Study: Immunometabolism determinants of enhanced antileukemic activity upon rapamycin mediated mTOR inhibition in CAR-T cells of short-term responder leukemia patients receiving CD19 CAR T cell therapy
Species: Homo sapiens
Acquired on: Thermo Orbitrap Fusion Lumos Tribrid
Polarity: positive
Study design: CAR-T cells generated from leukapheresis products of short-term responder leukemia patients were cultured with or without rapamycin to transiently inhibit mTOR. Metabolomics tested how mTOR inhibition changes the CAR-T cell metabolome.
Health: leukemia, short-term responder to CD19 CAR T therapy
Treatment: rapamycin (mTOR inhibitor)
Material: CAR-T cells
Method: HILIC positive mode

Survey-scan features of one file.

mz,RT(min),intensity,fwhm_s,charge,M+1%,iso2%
378.212,2.07,1.2e5,46,-,-,-
148.097,2.08,6.5e5,24,-,-,-
254.248,2.08,1.2e5,9,-,-,-
344.228,2.08,2.9e5,11,-,-,-
254.024,2.08,1.8e5,40,-,-,-
102.131,2.09,4.9e5,20,-,-,-
637.306,2.09,1.2e5,8,-,-,-
179.107,2.10,1.3e5,27,-,-,-
121.966,2.11,1.3e6,2,-,-,-
97.076,2.11,6.2e5,5,-,-,-
299.149,2.11,1.6e5,8,-,-,-
168.065,2.12,6.6e5,10,1,11,-
85.076,2.12,2.2e5,3,-,-,-
126.066,2.13,1.3e5,14,-,-,-
89.060,2.13,1.2e5,91,-,-,-
247.094,2.14,3.3e5,80,-,-,-
150.055,2.15,3.4e5,11,-,-,-
316.321,2.15,3.1e5,7,-,-,-
388.254,2.15,2.2e5,11,-,-,-
135.080,2.15,1.7e5,10,-,-,-
102.123,2.15,1.5e5,8,-,-,-
218.154,2.15,1.3e5,79,-,-,-
293.222,2.15,1.2e5,10,-,-,-
246.243,2.15,1.2e5,41,-,-,-
102.131,2.16,5.0e5,15,-,-,-
126.972,2.17,1.3e5,12,-,-,-
111.080,2.18,2.2e5,84,-,-,-
732.610,2.18,1.4e5,40,-,-,-
520.509,2.19,6.7e5,6,1,34,-
682.561,2.19,6.1e5,6,1,47,-
373.098,2.19,1.4e5,34,-,-,-
264.269,2.19,1.4e5,5,-,-,-
700.572,2.20,1.1e6,6,1,43,8
104.992,2.20,1.7e5,5,-,-,-
271.014,2.21,7.8e5,171,1,12,-
322.078,2.21,1.2e5,6,-,-,-
288.290,2.22,6.8e5,9,1,22,-
432.280,2.23,1.8e5,8,-,-,-
107.060,2.23,1.4e5,47,-,-,-
504.041,2.23,1.2e5,45,-,-,-
266.212,2.23,1.2e5,5,-,-,-
555.176,2.24,1.2e5,28,-,-,-
121.966,2.26,1.1e6,6,-,-,-
663.454,2.26,1.1e6,245,-,-,-
121.101,2.26,2.0e5,41,-,-,-
139.075,2.26,1.8e5,28,-,-,-
100.076,2.28,7.1e5,5,-,-,-
248.059,2.28,1.6e5,123,-,-,-
476.305,2.29,1.2e5,11,-,-,-
256.264,2.30,1.3e5,51,-,-,-
153.102,2.30,1.2e5,18,-,-,-
139.123,2.35,8.2e5,17,-,-,-
100.076,2.35,6.2e5,3,-,-,-
137.071,2.35,1.7e5,55,-,-,-
97.076,2.37,6.4e5,6,-,-,-
452.395,2.37,1.3e5,101,-,-,-
134.081,2.37,1.2e5,6,-,-,-
123.964,2.38,5.9e5,36,-,-,-
100.076,2.39,7.1e5,3,-,-,-
102.132,2.39,4.9e5,9,-,-,-
121.084,2.39,2.7e5,19,-,-,-
102.131,2.39,5.5e5,14,-,-,-
144.988,2.39,5.2e5,6,-,-,-
144.975,2.39,2.6e5,9,-,-,-
165.983,2.39,1.9e5,108,-,-,-
507.300,2.39,1.4e5,23,-,-,-
805.548,2.39,1.4e5,26,-,-,-
811.668,2.39,1.3e5,29,-,-,-
540.447,2.39,1.2e5,21,-,-,-
144.989,2.40,3.8e5,14,-,-,-
680.480,2.40,3.7e5,237,-,-,-
101.060,2.40,1.4e5,25,-,-,-
270.922,2.40,1.3e5,5,-,-,-
665.460,2.41,1.7e5,14,-,-,-
701.559,2.43,2.8e5,35,-,-,-
155.107,2.44,1.3e5,51,-,-,-
310.919,2.44,1.2e5,76,-,-,-
156.113,2.45,6.8e5,45,-,-,-
81.045,2.45,6.5e5,8,-,-,-
207.124,2.45,4.4e5,208,-,-,-
137.096,2.45,2.1e5,51,-,-,-
120.081,2.45,1.2e5,55,-,-,-
270.279,2.45,1.2e5,15,-,-,-
100.076,2.46,6.8e5,5,-,-,-
156.138,2.46,2.9e5,37,-,-,-
212.991,2.46,1.4e5,11,-,-,-
139.123,2.47,8.5e5,12,-,-,-
97.076,2.50,8.2e5,6,-,-,-
105.954,2.50,6.9e5,62,-,-,-
144.989,2.50,4.4e5,5,-,-,-
145.979,2.50,4.3e5,18,-,-,-
164.007,2.50,2.0e5,23,-,-,-
214.142,2.50,1.5e5,12,-,-,-
293.222,2.50,1.3e5,57,-,-,-
174.149,2.51,1.1e6,17,1,10,-
664.457,2.51,5.4e5,250,-,-,-
487.014,2.52,1.3e5,45,-,-,-
163.123,2.53,3.7e5,25,-,-,-
99.055,2.53,3.1e5,78,-,-,-
807.564,2.53,1.4e5,17,-,-,-
162.969,2.54,1.3e5,18,-,-,-
157.975,2.54,1.2e5,52,-,-,-
102.123,2.56,2.4e5,3,-,-,-
148.097,2.57,6.4e5,112,-,-,-
750.407,2.58,1.4e5,6,-,-,-
126.066,2.58,1.3e5,24,-,-,-
676.547,2.59,1.6e5,53,-,-,-
97.076,2.61,6.1e5,5,-,-,-
107.049,2.61,5.5e5,13,-,-,-
610.184,2.61,1.1e5,33,-,-,-
253.021,2.63,1.1e6,199,-,-,-
144.988,2.63,3.4e5,27,-,-,-
97.076,2.65,6.8e5,3,-,-,-
232.998,2.65,2.9e5,54,-,-,-
153.074,2.65,1.7e5,14,-,-,-
179.107,2.65,1.4e5,33,-,-,-
812.615,2.65,1.2e5,14,-,-,-
107.049,2.67,6.0e5,76,-,-,-
629.195,2.67,1.3e5,22,-,-,-
293.175,2.67,1.2e5,45,-,-,-
100.076,2.68,7.3e5,28,-,-,-
675.543,2.68,3.2e5,102,-,-,-
337.143,2.68,2.0e5,164,-,-,-
181.033,2.68,1.3e5,48,-,-,-
426.394,2.68,1.2e5,86,-,-,-
152.071,2.69,1.4e6,16,-,-,-
102.131,2.69,5.1e5,20,-,-,-
134.060,2.69,3.3e5,16,-,-,-
124.087,2.70,1.2e6,4,-,-,-
299.062,2.72,1.4e5,95,-,-,-
105.070,2.72,1.3e5,37,-,-,-
72.081,2.73,1.2e5,40,-,-,-
81.045,2.74,7.1e5,5,-,-,-
228.232,2.74,3.0e5,213,-,-,-
209.158,2.75,1.8e5,9,-,-,-
142.123,2.75,1.5e5,22,-,-,-
183.102,2.75,1.4e5,80,-,-,-
130.086,2.76,2.4e5,60,-,-,-
757.549,2.76,1.3e5,24,-,-,-
124.076,2.77,3.0e5,26,-,-,-
102.132,2.78,4.2e5,9,-,-,-
102.131,2.78,3.8e5,13,-,-,-
157.076,2.78,1.5e5,32,-,-,-
194.164,2.78,1.2e5,3,-,-,-
274.165,2.78,1.2e5,67,-,-,-
254.175,2.79,1.3e5,15,-,-,-
169.966,2.80,1.8e5,72,-,-,-
139.123,2.81,8.3e5,29,-,-,-
97.076,2.81,7.9e5,9,-,-,-
127.087,2.81,6.3e5,31,-,-,-
334.186,2.81,1.4e5,68,-,-,-
165.091,2.81,1.3e5,40,-,-,-
366.373,2.81,1.3e5,9,-,-,-
130.065,2.82,1.8e5,32,-,-,-
438.990,2.82,1.2e5,14,-,-,-
653.549,2.83,1.3e5,11,-,-,-
81.045,2.84,7.3e5,3,-,-,-
118.065,2.84,2.8e5,232,-,-,-
548.327,2.84,1.6e5,33,-,-,-
97.076,2.85,8.0e5,11,-,-,-
110.060,2.86,1.4e5,23,-,-,-
504.041,2.86,1.1e5,10,-,-,-
121.966,2.87,1.3e6,11,-,-,-
238.192,2.87,1.2e5,19,-,-,-
304.300,2.87,1.2e5,7,-,-,-
168.983,2.88,2.5e5,146,-,-,-
271.025,2.88,2.0e5,13,-,-,-
81.045,2.89,7.4e5,4,-,-,-
718.538,2.89,1.2e5,5,-,-,-
339.345,2.89,9.3e5,197,-,-,-
270.279,2.89,1.2e5,13,-,-,-
282.279,2.91,1.9e5,8,-,-,-
776.557,2.91,1.6e5,12,1,49,-
148.039,2.91,1.2e5,9,-,-,-
605.550,2.92,9.8e5,31,1,43,-
221.092,2.92,4.0e5,77,-,-,-
603.535,2.92,3.8e5,20,1,57,-
144.989,2.92,3.0e5,8,-,-,-
140.082,2.92,1.7e5,12,-,-,-
233.993,2.93,1.6e5,13,-,-,-
321.315,2.93,1.5e5,10,-,-,-
167.107,2.93,1.2e5,41,-,-,-
340.348,2.94,1.5e5,15,-,-,-
316.321,2.94,1.4e5,13,-,-,-
102.130,2.96,6.6e5,15,-,-,-
180.102,2.97,1.8e5,48,-,-,-
496.421,2.97,1.3e5,60,-,-,-
81.045,2.98,7.8e5,8,-,-,-
147.055,2.98,2.0e5,52,-,-,-
607.557,2.98,1.2e5,20,-,-,-
254.018,2.99,3.3e5,185,-,-,-
591.535,2.99,1.2e5,14,-,-,-
211.993,3.00,3.7e5,171,-,-,-
575.503,3.00,2.0e5,15,1,35,-
780.576,3.00,1.4e5,5,-,-,-
752.557,3.01,3.6e5,18,-,-,-
339.289,3.01,1.2e5,37,-,-,-
102.131,3.02,6.6e5,19,-,-,-
100.076,3.02,6.6e5,9,-,-,-
137.079,3.03,5.2e5,11,-,-,-
144.975,3.03,3.3e5,5,-,-,-
104.992,3.03,2.3e5,12,-,-,-
778.572,3.03,1.4e5,16,-,-,-
97.076,3.04,7.5e5,2,-,-,-
119.068,3.04,2.5e5,11,-,-,-
749.531,3.04,1.9e5,12,-,-,-
753.561,3.04,1.8e5,19,1,54,-
247.094,3.05,4.4e5,29,-,-,-
766.559,3.05,2.9e5,9,1,58,-
748.527,3.05,2.3e5,11,-,-,-
280.191,3.05,1.3e5,19,-,-,-
97.076,3.08,6.7e5,5,-,-,-
724.527,3.08,6.3e5,14,1,50,-
750.542,3.08,3.5e5,19,1,49,-
780.576,3.09,1.5e5,9,-,-,-
137.065,3.09,1.2e5,51,-,-,-
408.368,3.09,1.2e5,21,-,-,-
123.964,3.11,7.3e5,21,-,-,-
288.290,3.11,3.9e5,15,1,25,-
144.988,3.11,3.9e5,15,-,-,-
144.988,3.11,3.7e5,16,-,-,-
186.993,3.12,1.9e5,36,-,-,-
339.185,3.12,1.6e5,9,-,-,-
676.546,3.12,1.4e5,26,-,-,-
159.113,3.13,1.2e5,11,-,-,-
762.595,3.13,1.1e5,5,-,-,-
81.045,3.14,7.4e5,6,-,-,-
336.326,3.14,2.6e5,234,-,-,-
348.202,3.15,1.4e5,21,-,-,-
112.051,3.16,2.4e5,31,-,-,-
726.540,3.16,1.4e5,20,-,-,-
81.045,3.17,7.2e5,6,-,-,-
227.009,3.17,1.6e5,31,-,-,-
794.567,3.19,1.5e5,19,-,-,-
175.087,3.21,2.4e5,35,-,-,-
141.091,3.21,1.2e5,67,-,-,-
97.076,3.25,6.6e5,9,-,-,-
127.086,3.26,6.1e5,2,-,-,-
170.118,3.26,3.0e5,180,-,-,-
222.149,3.26,2.1e5,4,-,-,-
209.154,3.26,1.7e5,88,-,-,-
153.091,3.26,1.5e5,41,-,-,-
139.050,3.26,1.4e5,22,-,-,-
81.045,3.27,7.1e5,7,-,-,-
792.552,3.27,1.7e5,15,1,60,-
648.462,3.28,3.9e5,122,-,-,-
169.086,3.28,1.9e5,24,-,-,-
295.191,3.28,1.2e5,29,-,-,-
766.537,3.29,2.2e5,18,1,61,-
768.553,3.30,5.6e5,16,1,47,-
250.025,3.31,6.3e5,199,-,-,-
702.542,3.31,1.6e5,17,-,-,-
110.131,3.31,1.4e5,16,-,-,-
834.600,3.31,1.3e5,12,-,-,-
244.227,3.31,1.2e5,64,-,-,-
210.160,3.31,1.2e5,63,-,-,-
304.176,3.31,1.2e5,30,-,-,-
457.213,3.31,1.2e5,9,-,-,-
97.076,3.32,6.1e5,7,-,-,-
355.064,3.33,9.8e5,15,-,-,-
156.113,3.34,4.6e5,33,-,-,-
103.134,3.34,1.2e5,9,-,-,-
144.989,3.35,4.1e5,15,-,-,-
144.988,3.35,3.8e5,13,-,-,-
258.279,3.35,1.8e5,9,-,-,-
131.962,3.35,1.2e5,10,-,-,-
318.191,3.38,1.3e5,78,-,-,-
167.093,3.39,2.5e5,16,-,-,-
383.174,3.39,1.9e5,12,-,-,-
770.565,3.39,1.3e5,34,-,-,-
145.076,3.40,3.6e5,25,-,-,-
811.603,3.40,2.8e5,20,-,-,-
231.124,3.40,1.4e5,52,-,-,-
836.615,3.40,1.3e5,8,-,-,-
100.076,3.41,7.8e5,19,-,-,-
81.045,3.41,6.8e5,4,-,-,-
102.131,3.41,6.3e5,18,-,-,-
100.112,3.41,1.5e5,26,-,-,-
808.584,3.43,4.1e5,16,1,54,-
310.202,3.43,3.2e5,227,-,-,-
810.600,3.44,5.2e5,19,-,-,-
380.228,3.44,1.2e5,10,-,-,-
100.076,3.45,6.9e5,3,-,-,-
276.196,3.45,3.1e5,146,-,-,-
356.068,3.45,2.8e5,19,-,-,-
806.569,3.45,1.4e5,19,-,-,-
814.631,3.45,1.3e5,21,-,-,-
237.112,3.46,1.2e5,39,-,-,-
97.076,3.48,6.6e5,6,-,-,-
354.337,3.49,1.3e5,93,-,-,-
651.535,3.50,1.6e5,34,-,-,-
768.590,3.50,1.5e5,15,-,-,-
392.228,3.50,1.4e5,51,-,-,-
253.191,3.50,1.3e5,23,-,-,-
87.044,3.50,1.2e5,56,-,-,-
507.301,3.50,1.2e5,59,-,-,-
136.062,3.50,1.4e6,7,-,-,-
218.093,3.50,1.0e6,80,1,15,-
744.553,3.50,3.8e5,18,1,42,-
214.988,3.50,2.2e5,4,-,-,-
98.060,3.50,1.3e5,49,-,-,-
81.045,3.51,7.3e5,8,-,-,-
783.572,3.51,2.8e5,15,-,-,-
364.142,3.51,2.2e5,68,-,-,-
304.300,3.51,1.2e5,16,-,-,-
193.006,3.52,1.7e5,116,-,-,-
160.060,3.52,1.6e5,30,-,-,-
468.389,3.52,1.5e5,20,-,-,-
195.138,3.52,1.4e5,12,-,-,-
604.538,3.52,1.4e5,34,-,-,-
123.964,3.53,7.0e5,16,-,-,-
812.614,3.53,1.8e5,26,-,-,-
211.997,3.53,1.2e5,5,-,-,-
161.045,3.53,1.2e5,24,-,-,-
181.033,3.53,1.2e5,9,-,-,-
104.992,3.54,2.3e5,3,-,-,-
744.589,3.54,1.3e5,38,-,-,-
100.076,3.56,6.7e5,8,-,-,-
782.569,3.56,5.8e5,15,-,-,-
178.071,3.56,5.3e5,45,-,-,-
109.065,3.56,1.5e5,20,-,-,-
653.550,3.57,1.4e5,33,-,-,-
747.572,3.58,1.2e5,46,-,-,-
81.045,3.59,7.1e5,3,-,-,-
718.538,3.59,2.0e5,13,-,-,-
292.191,3.59,1.5e5,57,-,-,-
102.131,3.60,6.1e5,19,-,-,-
144.986,3.60,4.7e5,10,-,-,-
235.913,3.60,3.0e5,6,-,-,-
208.999,3.60,2.4e5,158,-,-,-
169.097,3.60,1.8e5,40,-,-,-
127.087,3.61,6.7e5,21,-,-,-
681.484,3.61,2.0e5,133,-,-,-
810.562,3.61,1.3e5,31,-,-,-
373.098,3.63,1.2e5,12,-,-,-
211.082,3.64,1.6e5,13,-,-,-
141.066,3.67,3.9e5,61,-,-,-
230.248,3.67,1.6e5,16,-,-,-
786.600,3.68,1.2e6,20,-,-,-
143.034,3.68,1.4e5,32,-,-,-
788.614,3.69,7.2e5,20,-,-,-
100.076,3.70,6.7e5,9,-,-,-
784.584,3.70,4.0e5,18,1,54,-
628.538,3.70,1.2e5,71,-,-,-
103.134,3.70,1.2e5,4,-,-,-
127.087,3.71,6.9e5,6,-,-,-
787.604,3.71,5.9e5,19,-,-,-
102.123,3.71,1.7e5,4,-,-,-
146.987,3.72,2.2e5,29,-,-,-
512.415,3.72,1.5e5,15,-,-,-
210.009,3.73,3.8e5,198,-,-,-
397.963,3.73,2.0e5,77,-,-,-
102.131,3.74,7.2e5,22,-,-,-
789.619,3.74,3.9e5,17,-,-,-
167.107,3.75,1.5e5,8,-,-,-
136.062,3.76,1.4e6,6,-,-,-
127.087,3.76,7.0e5,5,-,-,-
254.024,3.76,1.5e5,19,-,-,-
135.080,3.76,1.5e5,7,-,-,-
121.966,3.77,1.5e6,2,-,-,-
144.988,3.77,5.0e5,15,-,-,-
144.975,3.77,2.7e5,11,-,-,-
146.973,3.77,1.2e5,4,-,-,-
81.045,3.78,6.9e5,6,-,-,-
145.979,3.78,3.7e5,20,-,-,-
746.606,3.79,3.5e5,16,1,38,-
300.290,3.79,1.5e5,23,-,-,-
396.979,3.79,1.4e5,34,-,-,-
565.566,3.79,1.3e5,42,-,-,-
144.988,3.80,3.9e5,18,-,-,-
185.959,3.80,3.0e5,12,-,-,-
774.599,3.80,1.4e5,19,-,-,-
144.994,3.80,1.2e5,5,-,-,-
144.988,3.81,5.3e5,14,-,-,-
272.150,3.81,1.9e5,140,-,-,-
449.149,3.82,1.8e5,14,-,-,-
466.175,3.82,1.2e5,16,-,-,-
154.086,3.83,1.5e5,41,-,-,-
244.264,3.83,1.4e5,16,-,-,-
758.569,3.83,5.5e5,19,-,-,-
772.584,3.83,1.2e5,12,-,-,-
85.076,3.85,5.6e5,4,-,-,-
106.086,3.85,3.5e5,180,-,-,-
101.071,3.85,1.3e5,14,-,-,-
629.549,3.86,2.1e5,33,-,-,-
110.021,3.86,1.4e5,20,-,-,-
762.593,3.87,3.3e5,15,-,-,-
144.975,3.87,2.3e5,4,-,-,-
127.087,3.88,7.5e5,6,-,-,-
86.060,3.88,5.7e5,9,-,-,-
718.574,3.88,2.1e5,22,-,-,-
203.220,3.88,1.4e5,58,-,-,-
732.553,3.89,7.5e5,19,-,-,-
137.046,3.89,3.4e5,20,-,-,-
193.122,3.89,1.3e5,69,-,-,-
173.071,3.91,2.1e5,70,-,-,-
136.062,3.92,1.2e6,3,-,-,-
81.045,3.92,7.5e5,6,-,-,-
258.206,3.92,1.7e5,49,-,-,-
251.078,3.93,3.6e5,16,-,-,-
